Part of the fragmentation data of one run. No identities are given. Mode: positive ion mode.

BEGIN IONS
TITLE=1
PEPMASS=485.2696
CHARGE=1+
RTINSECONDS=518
87.9304 25
139.0145 28
152.0327 25
193.8248 24
271.3268 26
285.2414 100
346.3532 28
END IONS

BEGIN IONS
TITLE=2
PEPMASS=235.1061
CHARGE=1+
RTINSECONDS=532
111.0533 21
151.0387 55
152.0420 3
235.1058 100
END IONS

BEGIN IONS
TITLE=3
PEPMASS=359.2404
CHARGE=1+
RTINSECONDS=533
95.0848 3
107.0850 3
109.1004 3
119.0852 2
121.1003 4
145.1005 3
159.1156 3
175.1115 3
189.0898 3
199.1101 3
222.9713 4
228.2312 3
241.1582 3
243.1370 3
251.0900 4
253.1203 3
257.1526 3
267.1374 3
281.1525 3
285.1483 3
285.1834 5
299.1264 3
299.1634 6
299.1986 4
301.0249 3
301.1414 4
313.1778 3
313.2145 3
315.2287 3
323.1989 3
327.1575 6
327.1939 5
341.1728 7
341.2094 8
341.2456 4
359.2354 100
END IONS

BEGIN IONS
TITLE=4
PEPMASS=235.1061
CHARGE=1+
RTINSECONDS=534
111.0532 18
151.0386 47
235.1055 100
END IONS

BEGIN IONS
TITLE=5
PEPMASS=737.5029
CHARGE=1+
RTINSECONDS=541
184.0726 1
737.4999 100
END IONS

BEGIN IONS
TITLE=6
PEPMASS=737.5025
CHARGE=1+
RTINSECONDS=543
737.5006 100
END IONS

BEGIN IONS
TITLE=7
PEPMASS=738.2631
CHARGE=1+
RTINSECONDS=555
400.2306 5
440.2628 5
480.2954 6
574.3711 100
576.3871 29
610.3419 4
END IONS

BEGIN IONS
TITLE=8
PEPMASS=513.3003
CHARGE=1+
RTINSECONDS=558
139.0149 25
213.0515 10
313.2725 100
314.2758 16
433.2696 4
END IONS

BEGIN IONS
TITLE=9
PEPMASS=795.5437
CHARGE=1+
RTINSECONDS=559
795.5412 100
795.6693 3
795.7238 3
END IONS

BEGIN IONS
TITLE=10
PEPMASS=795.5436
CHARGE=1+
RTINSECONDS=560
795.5404 100
795.6697 3
795.7229 3
END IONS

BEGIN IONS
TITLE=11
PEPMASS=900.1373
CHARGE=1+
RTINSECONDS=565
132.1015 6
190.1067 8
320.1693 8
360.2004 4
400.2321 10
494.3093 8
572.3562 100
573.3603 23
574.3715 90
575.3755 17
576.3864 8
608.3333 9
610.3479 7
736.2448 9
738.2629 7
END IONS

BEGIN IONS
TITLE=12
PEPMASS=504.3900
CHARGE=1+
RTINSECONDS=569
104.1065 1
313.2731 1
341.2685 1
413.2883 1
504.3909 100
END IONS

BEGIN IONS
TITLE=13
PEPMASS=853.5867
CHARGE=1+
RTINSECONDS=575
184.0737 1
853.5829 100
END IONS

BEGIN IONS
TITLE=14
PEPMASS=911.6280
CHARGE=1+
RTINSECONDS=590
66.9405 1
79.1101 1
80.0448 1
89.9573 1
111.9766 1
116.0269 1
151.0116 1
155.9157 1
171.0537 1
184.0724 2
219.8270 1
240.0673 1
251.2089 1
262.0960 1
270.8900 1
283.8101 1
322.9215 1
367.6674 1
479.2278 1
512.9719 1
622.8545 1
694.3865 1
806.5157 1
837.5890 1
854.8787 1
911.6245 100
END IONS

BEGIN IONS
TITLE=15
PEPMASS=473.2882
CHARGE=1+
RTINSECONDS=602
473.2860 10
473.3434 100
END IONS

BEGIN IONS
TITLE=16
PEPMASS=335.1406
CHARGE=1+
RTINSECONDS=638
71.0843 4
265.0617 100
335.1372 11
END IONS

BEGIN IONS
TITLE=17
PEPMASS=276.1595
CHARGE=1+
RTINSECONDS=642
258.2306 5
276.1590 100
END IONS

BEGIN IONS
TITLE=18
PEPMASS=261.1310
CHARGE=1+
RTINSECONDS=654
260.0556 2
261.0706 42
261.1300 100
261.1831 15
261.2199 3
END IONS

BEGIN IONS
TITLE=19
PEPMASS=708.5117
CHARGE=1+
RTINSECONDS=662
59.9625 46
64.9865 47
124.8737 65
227.9637 53
289.8374 60
332.3793 57
371.3949 54
551.3245 100
605.3524 87
END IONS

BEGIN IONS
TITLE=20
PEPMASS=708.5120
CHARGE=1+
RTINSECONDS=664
227.2001 6
439.2025 10
495.2644 100
551.3268 99
607.3897 36
663.4478 6
END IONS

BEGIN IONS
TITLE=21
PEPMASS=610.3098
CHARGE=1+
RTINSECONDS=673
283.2621 4
311.2936 12
413.1839 46
414.1870 4
610.3068 100
END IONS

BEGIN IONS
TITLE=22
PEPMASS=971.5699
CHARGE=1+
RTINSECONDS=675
283.2613 18
284.2676 9
405.1870 6
497.2775 100
END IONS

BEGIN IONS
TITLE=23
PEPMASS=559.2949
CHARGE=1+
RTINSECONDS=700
559.2927 100
END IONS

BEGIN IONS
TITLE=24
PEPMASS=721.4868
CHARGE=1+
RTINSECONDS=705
86.9939 3
106.1270 3
108.9254 2
227.1995 3
233.0319 2
243.0819 3
283.2255 4
285.2409 9
339.1805 3
353.3724 3
394.3349 3
397.2728 16
423.8987 3
467.2581 20
469.2756 59
493.2755 28
495.2900 8
498.3072 3
533.3811 4
721.4794 100
END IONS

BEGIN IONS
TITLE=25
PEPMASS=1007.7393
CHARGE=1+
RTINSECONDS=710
71.0486 1
93.8605 1
95.0294 1
196.0172 1
344.3398 2
410.2032 1
410.7621 2
427.4784 1
437.2385 2
576.5272 1
706.2250 2
817.0870 1
973.1448 1
1007.7337 100
END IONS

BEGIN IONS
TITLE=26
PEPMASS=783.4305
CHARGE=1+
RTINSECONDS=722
270.9848 10
273.1794 8
329.0263 5
555.2188 100
556.2220 23
783.4261 47
END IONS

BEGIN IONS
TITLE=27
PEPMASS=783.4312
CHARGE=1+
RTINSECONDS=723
270.9853 11
273.1796 8
329.0270 5
555.2196 100
556.2229 23
783.4275 44
END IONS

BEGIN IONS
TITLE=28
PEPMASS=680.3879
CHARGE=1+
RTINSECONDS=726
413.1839 2
483.2620 37
484.2655 13
485.2688 1
680.3849 100
END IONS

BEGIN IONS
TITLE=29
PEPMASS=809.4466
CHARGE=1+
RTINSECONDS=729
270.9849 15
273.1797 8
299.1938 9
329.0255 11
555.2189 100
556.2221 7
581.2349 59
582.2369 5
809.4420 72
END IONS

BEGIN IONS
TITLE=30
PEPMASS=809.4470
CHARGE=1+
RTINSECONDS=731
270.9851 15
273.1797 6
299.1949 9
329.0265 9
555.2191 100
556.2211 7
581.2344 62
582.2434 4
809.4414 71
END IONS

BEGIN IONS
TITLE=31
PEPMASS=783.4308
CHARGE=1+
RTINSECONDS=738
270.9850 12
273.1792 10
329.0264 7
555.2189 100
556.2220 23
783.4265 38
END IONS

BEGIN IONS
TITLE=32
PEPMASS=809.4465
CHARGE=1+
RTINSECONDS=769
270.9847 17
273.1786 11
288.9948 4
299.1942 12
329.0262 9
555.2186 100
581.2349 80
809.4420 84
END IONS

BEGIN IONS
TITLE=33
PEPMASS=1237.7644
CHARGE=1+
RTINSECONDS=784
629.3695 51
630.3736 100
631.3771 51
END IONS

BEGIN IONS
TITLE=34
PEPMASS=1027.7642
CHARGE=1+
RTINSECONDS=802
57.9710 1
61.9025 2
69.9678 2
70.9421 2
77.9295 2
139.9771 2
193.2172 2
195.2339 2
461.9973 2
481.2561 2
491.9295 2
533.8679 2
576.7372 2
607.4222 2
659.5015 2
674.0659 2
700.3425 2
1027.7579 100
END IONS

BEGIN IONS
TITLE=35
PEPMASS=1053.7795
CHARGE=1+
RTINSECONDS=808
65.0660 1
69.0234 2
87.1002 1
181.1686 1
227.1672 1
250.1841 1
450.2558 1
468.4778 1
477.7275 1
509.0420 2
509.8330 1
822.4785 2
848.7941 2
896.7330 2
1022.0793 2
1053.7745 100
END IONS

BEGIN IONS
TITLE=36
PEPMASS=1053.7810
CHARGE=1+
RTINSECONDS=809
148.0188 1
186.0954 1
199.1389 1
218.8432 1
279.7965 1
325.8627 1
538.4948 1
570.2243 1
657.8955 1
753.2383 2
771.5056 1
862.8344 1
934.2599 1
1053.7744 100
END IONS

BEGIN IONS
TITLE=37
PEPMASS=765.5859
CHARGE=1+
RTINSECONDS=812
77.8926 2
113.8540 2
117.9031 2
124.9247 2
186.9938 2
195.0024 14
198.9742 15
214.9054 2
269.7760 2
368.1777 2
489.0128 2
562.6724 3
765.5835 100
END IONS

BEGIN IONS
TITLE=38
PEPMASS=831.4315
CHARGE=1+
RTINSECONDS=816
270.9852 17
273.1797 8
321.1788 13
329.0260 12
555.2192 100
603.2192 64
831.4274 80
END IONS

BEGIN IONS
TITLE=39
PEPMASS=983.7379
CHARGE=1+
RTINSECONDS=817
53.9883 1
62.9799 1
97.9340 1
110.1115 1
156.0002 1
162.0967 2
162.8265 1
164.0876 1
172.7934 1
291.3638 1
291.7156 1
365.9587 1
446.7284 1
477.7796 1
489.3672 1
526.6805 1
572.2280 1
605.2107 1
613.1577 1
749.3142 1
796.9186 1
979.9022 2
983.7330 100
END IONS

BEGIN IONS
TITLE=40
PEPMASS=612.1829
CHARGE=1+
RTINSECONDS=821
91.0569 39
93.0537 5
114.0729 14
149.0442 8
167.0549 30
168.0553 5
169.0516 7
221.0837 10
239.0943 58
240.0947 18
241.0914 28
268.9772 8
270.9749 7
285.0086 18
286.0089 8
287.0104 13
288.9848 7
299.0607 38
300.0616 17
301.0584 33
303.0200 11
304.0201 5
305.0185 10
344.9763 5
346.9736 6
355.0690 58
356.0695 35
357.0669 100
373.0791 13
374.0794 8
375.0774 21
417.0338 9
418.9927 6
419.9946 6
420.9926 22
END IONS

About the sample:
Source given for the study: environmental samples
Instrument: LTQ Orbitrap Elite
Sample: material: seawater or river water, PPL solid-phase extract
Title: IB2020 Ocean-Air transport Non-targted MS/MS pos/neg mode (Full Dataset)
